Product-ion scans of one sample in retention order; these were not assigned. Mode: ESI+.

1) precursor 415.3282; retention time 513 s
m/z Relative
116.988 8.6
118.016 9.5
119.060 100.0
120.057 13.6
126.994 3.8
133.102 15.9
133.975 9.4
150.894 4.2
170.959 4.1
216.847 3.6
230.976 20.1
235.115 4.3
236.896 4.8
246.861 4.6
253.085 4.2
268.990 3.8
276.915 4.8
279.053 20.9
287.101 5.6
294.896 34.5
329.085 6.0
336.053 10.2
369.077 15.4
375.083 4.0
396.813 5.5
397.072 16.8
397.866 6.1
398.155 3.7

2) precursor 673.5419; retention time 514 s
m/z Relative
205.012 11.6
232.887 16.1
233.954 91.2
234.964 37.0
288.868 21.3
313.067 27.5
330.902 17.0
346.946 22.3
348.987 100.0
350.025 21.3
361.937 11.4
426.962 20.3
445.009 94.6
445.962 15.9
477.135 35.1
557.199 29.9
557.993 16.9
559.102 11.5
590.117 12.0
591.186 12.5
615.285 10.2
629.239 30.6
630.262 26.1
638.897 9.9
653.035 13.2
654.240 16.8
655.361 46.8
656.329 15.8

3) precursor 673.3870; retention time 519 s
m/z Relative
233.985 42.5
234.973 16.2
288.908 8.0
312.956 12.0
347.118 11.8
348.996 30.3
407.268 4.8
426.928 14.9
444.986 100.0
445.961 22.1
447.987 7.8
458.924 4.3
460.069 4.6
477.013 26.0
557.078 9.9
558.117 7.2
559.146 12.8
569.179 5.3
599.987 5.3
628.199 4.2
629.305 18.4
635.390 11.7
636.346 4.2
640.362 6.6
642.180 4.6
653.230 11.5
654.281 11.1
655.305 20.5

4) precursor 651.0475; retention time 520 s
m/z Relative
211.934 8.6
212.928 12.4
232.971 13.2
233.964 100.0
234.912 24.1
250.941 12.3
264.961 8.5
266.917 29.8
289.925 8.5
290.998 10.5
294.977 15.7
307.016 8.8
325.011 31.2
349.007 24.0
367.024 9.9
418.950 10.7
473.048 10.4
489.086 8.3
493.169 7.8
533.071 8.2
535.184 26.9
578.159 10.7
615.044 14.4
630.265 8.4
630.979 19.2
631.167 8.2
632.227 25.3
633.267 21.4

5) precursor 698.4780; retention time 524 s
m/z Relative
438.045 13.2
439.017 6.4
481.975 10.3
524.146 7.1
525.128 12.8
526.043 100.0
527.008 19.0
536.171 7.0
537.162 7.4
547.223 7.3
568.202 8.5
580.132 62.8
581.123 25.9
591.203 8.3
610.218 10.9
612.171 73.8
613.158 20.1
622.264 9.8
623.270 13.9
634.236 32.1
635.196 51.5
655.278 7.3
663.356 8.6
664.246 9.3
665.334 11.6
666.202 66.9
667.249 60.3
679.229 7.1

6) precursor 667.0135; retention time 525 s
m/z Relative
345.005 100.0
503.124 2.7
580.011 2.7
603.231 2.2
630.135 3.9
630.341 2.3
631.219 14.1
632.219 8.3
633.189 3.4
647.300 2.1
648.255 29.1
648.569 2.8
649.269 10.5
650.253 3.5

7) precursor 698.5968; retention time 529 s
m/z Relative
371.041 21.4
481.899 27.1
484.971 21.4
525.975 86.6
527.053 40.8
580.130 92.9
581.162 68.6
611.246 22.6
612.151 86.7
613.103 64.4
614.147 53.3
622.220 24.8
623.186 37.6
633.134 22.8
634.217 45.8
635.229 82.9
652.111 22.6
654.232 39.2
655.296 46.1
665.252 32.1
666.186 100.0
667.323 88.0
678.338 38.1
679.033 42.5
679.299 25.0
680.239 29.3
681.028 48.2
681.524 36.8

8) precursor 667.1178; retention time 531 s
m/z Relative
266.983 16.0
344.997 73.7
389.091 15.5
482.994 16.7
488.337 16.1
491.985 24.0
493.015 50.0
519.133 30.1
536.139 17.7
553.152 22.2
580.046 50.2
581.001 25.3
583.121 20.2
591.239 57.6
620.220 18.5
623.175 31.5
624.087 18.2
631.226 42.6
632.097 26.4
633.181 60.9
634.226 40.3
635.236 71.1
647.158 19.9
648.248 100.0
649.332 67.9
649.952 20.3
650.435 27.4
665.430 34.1

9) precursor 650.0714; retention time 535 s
m/z Relative
190.925 4.5
233.000 5.6
233.946 45.4
234.943 29.4
246.990 4.6
288.964 5.3
290.984 4.4
294.911 13.1
318.952 100.0
319.974 12.6
323.949 8.8
324.949 4.1
329.677 4.8
329.920 8.7
347.016 18.1
348.039 4.8
349.007 13.5
364.897 4.2
418.991 4.7
430.968 5.1
437.014 8.7
472.988 5.9
489.069 7.3
533.056 3.8
535.118 4.4
631.112 10.3
631.318 8.6
632.353 12.5

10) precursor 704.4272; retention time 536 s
m/z Relative
388.926 18.7
389.922 8.7
420.877 5.9
426.902 10.7
431.955 11.7
432.953 9.1
433.964 12.7
444.994 17.4
459.978 14.8
460.977 6.8
469.991 18.0
471.032 7.1
472.036 7.9
474.004 13.7
475.982 100.0
476.956 24.4
478.024 61.9
488.083 7.2
496.057 13.0
526.103 7.5
529.968 11.1
531.069 17.1
532.017 95.2
533.073 28.6
587.037 10.9
684.206 6.1
684.520 6.0
685.114 6.1

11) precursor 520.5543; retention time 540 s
m/z Relative
183.954 100.0
184.949 4.3
502.210 79.0
503.224 22.4

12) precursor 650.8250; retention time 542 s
m/z Relative
193.003 4.4
219.059 8.9
221.063 4.9
233.994 14.1
235.017 32.6
263.057 9.0
267.012 8.4
273.037 8.8
289.042 8.3
291.008 44.8
307.045 10.3
308.995 31.6
309.330 5.7
309.813 4.9
318.932 49.4
319.945 10.6
324.013 5.4
325.000 7.8
347.045 6.1
349.024 5.9
459.070 4.2
489.114 4.8
615.244 60.9
630.980 5.9
631.247 7.6
632.290 13.7
633.129 100.0
633.482 23.6

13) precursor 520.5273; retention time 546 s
m/z Relative
183.973 96.8
216.022 8.9
231.960 6.4
250.022 11.1
278.897 7.8
335.147 6.1
364.978 11.5
376.942 6.9
388.963 6.7
390.053 7.5
403.179 7.9
405.055 6.2
406.981 14.2
415.069 8.7
416.179 6.1
431.093 23.3
435.995 35.5
436.939 27.6
443.174 7.4
448.202 8.2
455.834 7.1
457.024 15.4
477.960 6.5
482.987 10.0
501.124 17.2
502.234 100.0
503.154 25.7
503.320 7.0

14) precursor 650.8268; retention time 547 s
m/z Relative
190.978 8.0
194.972 4.9
218.976 4.8
235.011 20.3
266.967 6.7
273.073 5.5
288.960 22.8
289.935 20.1
290.962 32.9
294.901 6.2
306.996 10.1
309.027 11.1
318.913 13.8
319.986 5.3
325.065 12.2
334.975 4.6
346.973 6.3
349.066 5.7
431.016 23.8
432.014 5.3
489.088 4.9
614.950 15.1
615.235 20.1
631.197 100.0
631.832 7.1
632.185 21.2
632.936 20.1
633.240 20.5

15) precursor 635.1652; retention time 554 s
m/z Relative
452.991 16.3
454.973 17.9
473.070 9.7
474.016 12.5
476.955 16.8
478.106 10.6
496.980 40.9
497.940 15.6
498.936 49.6
503.079 13.8
504.009 9.6
509.995 15.1
510.899 11.0
517.072 14.5
518.098 9.5
529.157 12.0
546.168 36.5
547.199 98.9
548.203 30.6
550.995 9.7
554.085 15.5
561.034 15.2
565.083 10.3
589.215 15.8
590.222 51.8
591.182 100.0
592.179 30.4
617.190 11.1

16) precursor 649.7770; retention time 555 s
m/z Relative
190.914 7.0
233.978 9.7
234.961 7.4
288.947 17.5
289.934 21.8
291.025 16.2
294.936 7.8
306.979 12.7
318.979 25.0
335.003 14.0
336.021 7.1
336.952 10.0
346.957 10.5
348.996 6.2
350.981 7.1
351.996 6.1
352.968 21.9
431.049 15.0
573.207 6.0
611.350 8.8
612.362 8.3
614.244 9.6
629.171 54.4
629.777 6.2
630.255 23.8
630.616 14.6
631.171 100.0
632.176 10.9

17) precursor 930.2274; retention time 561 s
m/z Relative
495.098 9.7
500.992 4.3
539.099 2.1
550.214 3.4
594.213 3.2
636.350 15.6
637.366 4.7
638.188 100.0
638.378 10.1
639.163 5.0
883.457 3.3
884.420 2.6

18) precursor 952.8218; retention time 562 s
m/z Relative
386.953 3.9
492.044 2.1
522.996 37.3
524.043 9.7
536.080 5.6
537.018 4.6
548.939 2.1
552.826 2.4
553.152 2.5
553.509 2.1
573.177 5.9
574.195 4.0
576.025 2.3
577.135 2.6
601.115 2.8
615.219 4.5
616.200 9.4
617.164 47.0
618.157 17.5
631.174 6.5
632.164 3.4
645.181 9.7
658.255 3.9
659.318 10.1
660.265 16.3
661.216 100.0
662.220 28.9
908.447 7.6

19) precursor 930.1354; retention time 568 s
m/z Relative
451.047 2.6
495.066 11.5
500.995 6.8
539.120 4.4
550.191 6.8
551.099 3.7
593.257 2.0
594.200 8.0
595.191 3.3
636.340 25.4
637.300 10.1
638.188 100.0
639.167 10.7

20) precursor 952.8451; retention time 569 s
m/z Relative
387.052 3.1
495.938 2.3
520.998 3.6
522.072 3.9
523.016 42.3
524.038 8.7
536.077 4.9
537.087 3.3
549.136 2.8
553.045 3.1
573.198 9.1
579.153 2.5
601.201 3.5
603.146 2.9
615.233 3.1
616.243 8.7
617.206 49.5
618.147 15.4
631.137 7.6
645.219 8.2
646.184 4.0
658.263 3.2
659.291 9.2
660.296 18.5
661.234 100.0
662.221 31.1
908.445 7.7
909.423 4.8

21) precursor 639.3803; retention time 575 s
m/z Relative
443.017 8.5
454.118 6.2
456.967 9.1
479.070 7.1
480.129 4.7
495.038 56.9
496.131 20.1
497.056 11.4
500.992 34.4
502.056 12.6
513.090 14.7
514.109 9.4
533.224 5.7
534.239 5.9
538.997 13.7
550.281 24.7
551.200 73.5
552.212 29.0
577.148 5.0
593.285 13.2
594.261 47.7
595.195 100.0
596.193 30.0
618.630 5.1
619.108 16.6
620.085 5.5
621.234 15.9
622.239 6.7

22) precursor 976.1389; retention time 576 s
m/z Relative
337.011 44.9
338.016 5.4
536.131 4.5
573.264 7.6
591.195 4.0
605.102 7.2
617.254 44.3
618.268 14.7
619.232 45.0
638.157 6.6
639.223 7.8
641.255 4.2
661.252 35.8
662.213 14.3
663.278 5.9
681.181 7.7
682.183 5.3
683.213 49.5
684.206 18.3
700.236 5.1
701.234 12.1
929.128 7.3
929.618 9.3
930.296 28.1
931.469 100.0
932.493 40.8
933.385 18.1
946.862 4.6

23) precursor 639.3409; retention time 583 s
m/z Relative
347.984 9.4
443.078 11.2
453.128 8.7
456.979 7.8
479.052 7.3
495.094 61.1
496.049 19.9
500.980 46.6
502.003 11.5
512.974 6.5
514.067 8.9
525.109 5.2
539.104 15.3
549.228 7.2
550.200 29.5
551.203 81.8
552.237 36.1
558.063 7.6
577.179 6.1
581.146 5.5
593.224 15.9
594.226 40.6
595.223 100.0
596.199 25.1
619.115 12.6
620.195 6.3
621.155 10.7
622.314 6.8

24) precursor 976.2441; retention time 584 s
m/z Relative
337.046 46.1
338.030 5.7
536.155 7.9
573.239 6.0
616.249 7.8
617.242 51.7
618.257 13.6
619.256 44.4
638.232 8.5
639.224 8.9
660.256 6.4
661.280 48.8
662.285 15.9
663.295 7.2
680.296 8.5
681.280 12.1
682.246 17.5
683.235 66.1
684.247 23.3
700.186 6.3
701.249 8.8
929.516 16.5
930.415 31.0
931.490 100.0
932.430 45.1
933.510 19.7
946.655 8.3
947.102 7.4

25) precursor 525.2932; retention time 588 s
m/z Relative
269.017 6.6
313.034 9.6
463.152 7.2
464.107 3.2
481.132 100.0
482.109 30.0
507.093 40.1
508.104 10.3

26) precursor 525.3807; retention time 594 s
m/z Relative
269.011 7.1
312.956 5.3
463.114 4.4
481.111 100.0
482.115 30.6
505.090 5.9
506.074 2.6
507.107 33.6
508.133 9.2

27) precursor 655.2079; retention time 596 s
m/z Relative
233.980 11.7
234.984 3.8
286.978 2.7
288.979 3.5
314.952 10.5
318.980 16.8
319.956 2.2
328.965 6.8
330.049 3.0
331.023 15.0
336.978 6.6
346.953 3.8
443.021 64.7
444.045 6.6
541.165 28.7
542.223 3.0
543.132 2.8
595.242 4.8
597.182 100.0
598.186 8.3
611.117 2.2
618.956 2.2
634.233 2.5
634.826 6.2
635.235 14.0
635.987 6.4
637.201 9.3
638.225 3.0

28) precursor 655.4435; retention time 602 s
m/z Relative
234.025 2.7
319.000 4.8
328.989 2.6
331.017 12.4
349.029 2.0
385.014 2.8
443.054 9.9
444.004 2.2
541.186 9.0
542.190 2.6
597.214 100.0
598.170 26.1
635.118 2.9
636.329 2.1
637.265 3.4

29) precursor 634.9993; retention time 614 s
m/z Relative
177.002 2.4
254.935 2.3
278.999 4.0
291.087 13.7
292.081 3.9
299.021 2.1
309.010 2.5
317.090 4.0
329.031 2.6
335.076 9.8
403.003 2.8
425.024 2.8
491.083 6.9
529.194 6.6
573.249 3.9
615.179 2.8
616.418 4.5
617.344 100.0
618.322 23.2

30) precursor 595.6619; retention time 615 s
m/z Relative
170.882 6.3
199.004 8.5
214.928 2.9
243.087 14.9
256.932 2.7
258.979 6.7
271.029 4.4
287.038 9.5
303.025 2.7
315.044 8.0
330.993 40.0
331.951 4.9
346.927 10.5
347.991 3.4
375.003 5.7
469.058 61.4
470.133 17.1
509.124 100.0
510.163 21.7
511.145 9.9
523.096 12.3
524.101 2.5
558.022 3.3
560.260 5.0
575.196 2.9
576.217 3.9
577.144 3.5
579.215 4.7

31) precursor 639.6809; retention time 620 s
m/z Relative
243.006 9.0
271.125 14.0
287.051 21.2
314.973 11.4
330.993 14.3
347.024 13.1
375.000 40.6
391.009 23.6
419.004 10.6
427.048 33.9
495.020 17.5
501.045 9.9
513.127 79.4
514.106 21.3
550.224 14.3
551.203 53.8
553.207 80.4
554.206 21.5
593.205 12.5
594.203 26.2
595.267 47.3
596.142 10.0
618.718 26.9
619.162 100.0
619.964 23.3
620.232 18.7
621.169 10.3
637.097 9.5

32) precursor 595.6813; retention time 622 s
m/z Relative
198.965 14.6
243.062 12.5
245.100 14.2
257.079 8.6
259.061 6.0
271.072 11.0
286.989 13.2
302.993 14.3
314.928 11.1
331.012 23.9
331.950 11.1
347.081 11.6
374.982 15.7
469.061 100.0
470.105 17.4
509.106 89.5
510.080 23.6
511.066 10.8
549.223 10.2
550.163 6.7
551.319 6.8
559.128 9.1
560.203 5.7
575.126 18.8
576.165 12.5
577.196 22.8
578.306 6.3
579.146 10.9

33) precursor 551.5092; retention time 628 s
m/z Relative
198.871 13.2
211.974 19.9
212.971 20.3
242.879 14.8
267.944 13.5
286.918 19.3
303.000 17.4
308.856 13.2
326.716 13.7
336.929 11.4
368.990 11.4
369.959 11.5
384.840 10.6
409.178 12.9
424.988 100.0
465.028 40.6
468.866 15.7
479.210 14.7
489.023 13.5
507.099 16.7
509.087 13.9
530.428 11.5
531.222 23.2
531.587 11.9
532.196 17.6
532.801 13.8
533.133 40.5
534.072 25.3

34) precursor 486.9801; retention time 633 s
m/z Relative
176.969 6.3
194.984 10.1
247.122 3.4
275.049 65.4
276.048 10.0
277.183 3.2
291.057 2.9
291.839 3.3
293.020 100.0
293.330 26.6
294.068 28.9
294.995 4.3
295.699 6.6
300.865 4.9
306.835 2.4
308.367 2.5
314.968 3.7
317.212 3.6
369.005 2.6
371.149 3.4
372.104 7.2
405.054 5.7
451.990 3.0
460.209 2.5
466.999 4.0
467.431 2.5
468.257 2.5
469.205 2.4

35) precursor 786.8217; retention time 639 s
m/z Relative
288.921 2.2
313.035 9.3
315.023 36.1
346.922 2.3
355.126 2.5
383.020 85.2
384.142 6.1
425.028 19.8
425.918 6.1
426.346 2.9
427.039 100.0
459.041 3.8
461.049 3.5
485.928 2.0
500.980 2.1
685.373 3.3
686.419 3.7

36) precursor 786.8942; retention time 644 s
m/z Relative
234.014 15.8
288.947 30.7
313.044 33.1
315.046 31.0
318.983 43.9
346.940 50.4
347.939 18.5
349.022 18.0
383.054 100.0
425.078 99.9
427.012 69.9
430.941 32.3
441.047 19.5
461.070 35.4
572.114 18.3
573.182 32.9
574.109 24.0
581.241 21.2
668.185 15.4
673.347 17.8
685.299 29.2
686.335 17.1
702.207 17.9
703.386 16.3
749.262 17.7
766.179 25.5
767.442 34.9
768.466 17.6

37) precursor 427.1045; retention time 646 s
m/z Relative
313.023 50.6
313.946 7.7
314.981 100.0
315.997 15.6
325.165 3.5
389.120 2.8
395.399 2.6
407.090 6.6
408.006 6.3
409.083 8.1

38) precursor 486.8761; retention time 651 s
m/z Relative
178.990 7.1
190.835 3.2
194.981 5.6
231.053 4.1
247.022 4.6
268.991 3.9
270.073 4.1
274.053 5.8
275.088 87.0
275.959 14.8
290.900 6.6
291.352 7.3
291.913 10.7
292.233 3.5
292.989 100.0
294.004 20.9
294.309 13.0
295.113 10.3
295.819 3.1
314.945 9.3
319.064 3.5
355.146 4.3
374.247 4.2
380.088 6.6
384.709 6.4
386.678 4.7
400.927 3.1
467.022 3.9

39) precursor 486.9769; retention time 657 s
m/z Relative
135.112 3.7
137.018 3.9
176.966 12.1
194.928 3.7
204.022 3.5
257.037 6.7
274.189 5.1
274.966 95.7
275.949 7.3
292.098 4.3
292.967 100.0
293.303 16.2
293.835 4.5
294.151 13.6
295.115 18.5
295.931 13.6
296.350 3.7
315.076 4.5
379.084 5.1
386.736 9.2
387.046 22.8
403.803 3.6
422.115 4.1
438.460 4.5
440.714 5.5
441.086 5.5
449.147 3.6
466.957 5.6

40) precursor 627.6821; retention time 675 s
m/z Relative
315.014 100.0
315.995 16.2
317.027 11.0
335.031 63.7
336.043 12.0
607.270 2.2
609.325 7.9
610.289 3.1

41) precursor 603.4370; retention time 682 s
m/z Relative
269.030 16.2
270.035 2.6
293.043 2.0
313.003 44.9
313.960 4.8
324.962 2.2
349.054 9.1
350.128 2.1
365.118 10.6
487.218 4.0
515.232 51.1
516.200 17.3
541.192 19.5
542.169 6.4
559.225 100.0
560.237 27.2
567.142 2.0
583.170 2.9
585.202 18.4
586.211 6.6

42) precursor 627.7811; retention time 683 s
m/z Relative
290.955 9.2
313.037 7.2
315.021 100.0
315.998 24.8
317.030 10.3
330.951 8.5
331.964 13.4
333.036 12.9
335.010 75.7
335.989 9.3
467.180 9.2
493.206 5.7
513.192 5.8
545.182 21.9
546.229 9.5
547.083 6.0
562.915 7.2
563.180 37.4
563.704 7.9
564.125 21.2
580.042 8.2
581.217 35.0
582.245 17.1
583.073 5.9
583.274 5.8
593.215 5.9
607.225 16.3
609.237 19.6

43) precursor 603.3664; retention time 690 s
m/z Relative
177.017 9.9
195.023 11.0
212.966 21.5
235.049 6.2
269.041 6.3
275.043 42.2
276.002 7.8
291.008 14.1
293.027 30.8
309.017 45.5
310.097 5.4
312.988 20.4
324.989 6.1
347.000 5.1
365.074 5.2
515.231 44.6
516.287 13.1
541.177 16.6
545.247 9.8
559.236 79.4
560.259 12.6
565.217 10.1
566.199 5.8
583.206 100.0
583.829 8.3
584.222 25.0
585.216 43.0
586.182 10.6

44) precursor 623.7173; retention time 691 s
m/z Relative
234.903 10.9
291.072 3.1
314.993 100.0
316.013 17.0
316.935 2.3
331.019 54.4
332.009 12.1
333.058 3.5
348.994 9.0
355.005 2.2
385.078 2.6
409.003 2.9
410.987 43.1
412.045 12.8
467.124 13.9
498.992 8.7
500.109 3.1
542.100 33.0
543.134 11.8
544.146 3.8
559.156 5.0
577.251 5.0
581.198 22.3
603.997 2.2
604.288 2.8
604.876 3.2
605.254 12.9
606.248 5.5

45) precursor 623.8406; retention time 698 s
m/z Relative
234.964 6.4
295.121 2.9
315.011 47.3
316.002 8.2
330.994 17.5
349.014 2.8
411.045 100.0
412.041 22.7
467.065 9.1
500.013 2.0
540.984 2.6
542.160 7.5
543.092 2.5
577.258 3.8
579.174 2.4
581.261 8.5
602.646 2.3
603.261 9.2
604.283 7.1
605.250 9.4
606.311 5.0

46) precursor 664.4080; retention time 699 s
m/z Relative
272.922 4.6
536.665 7.1
537.216 100.0
538.190 49.5
539.227 19.7
549.147 4.8
564.341 11.5
564.707 7.5
565.163 37.0
565.427 10.8
565.802 15.3
566.434 12.5
566.758 4.2
567.140 6.5
582.404 6.7
582.891 16.0
583.240 59.3
583.646 14.4
583.925 15.8
584.234 25.8
584.522 5.4
584.853 7.7
585.194 4.9
585.561 4.8
616.668 9.0
617.141 16.1
617.788 4.0
645.304 3.6

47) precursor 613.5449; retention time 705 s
m/z Relative
235.077 6.4
275.053 3.4
278.943 2.3
307.926 2.7
314.740 2.5
396.926 3.3
397.808 7.2
398.088 2.6
410.922 14.8
411.942 6.3
412.929 2.1
427.072 7.4
460.679 2.9
470.210 2.2
530.751 12.7
531.159 61.7
531.443 3.2
532.138 100.0
532.844 2.4
533.132 4.2
565.084 2.3
569.289 3.6
570.022 2.7
583.616 3.7
594.365 2.4

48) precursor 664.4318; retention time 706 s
m/z Relative
275.062 29.1
276.013 11.7
324.977 10.5
537.160 27.1
538.196 16.0
539.229 8.4
547.281 7.5
548.252 4.1
549.271 4.2
564.608 5.3
565.169 15.0
565.512 8.6
566.162 8.4
566.705 3.4
567.137 3.7
582.250 3.5
582.668 4.6
583.221 16.5
583.749 15.0
584.075 7.3
584.468 3.7
599.167 7.5
607.416 3.1
616.671 23.8
617.123 100.0
617.639 7.4
618.134 30.1
619.166 14.2

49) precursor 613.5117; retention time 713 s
m/z Relative
275.057 94.2
313.134 46.3
315.019 43.5
321.032 21.1
370.887 26.9
415.084 24.8
418.710 18.1
455.090 22.4
463.082 19.8
521.553 18.5
530.748 21.1
531.158 100.0
532.064 91.2
533.140 51.5
534.113 33.1
547.207 24.2
556.678 25.1
567.227 44.8
567.819 21.0
569.190 30.9
577.398 21.2
578.369 37.1
579.492 26.3
581.209 48.3
593.233 72.4
594.298 32.8
594.929 22.4
595.299 66.2

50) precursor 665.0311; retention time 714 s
m/z Relative
302.866 12.7
384.928 12.8
517.116 14.0
537.167 100.0
538.048 57.8
538.186 27.7
539.159 27.9
540.163 11.6
547.207 42.8
548.116 17.6
549.272 30.2
564.904 31.8
565.118 25.5
565.484 19.0
566.022 20.3
566.304 21.1
566.764 17.7
567.188 47.1
568.259 14.4
581.835 12.6
582.753 19.3
583.286 76.5
583.775 26.9
584.223 27.7
585.179 14.1
627.413 11.0
628.303 13.9
647.309 10.8

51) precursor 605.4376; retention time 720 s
m/z Relative
269.036 7.2
313.003 9.0
313.991 2.5
314.995 3.3
367.082 6.0
368.026 3.1
515.250 6.4
517.255 44.4
518.217 14.3
541.270 4.3
543.200 18.7
544.271 9.8
559.220 17.6
560.254 5.6
561.240 100.0
562.207 27.3
585.261 2.2
587.179 18.3
588.229 4.8

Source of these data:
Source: Fungi
Instrument: amaZon X
Preparation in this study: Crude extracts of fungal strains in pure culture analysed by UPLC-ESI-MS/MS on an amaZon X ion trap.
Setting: root endosphere isolate
Material: crude extract of pure fungal culture
Method: UPLC-ESI-MS/MS, amaZon X
Dataset: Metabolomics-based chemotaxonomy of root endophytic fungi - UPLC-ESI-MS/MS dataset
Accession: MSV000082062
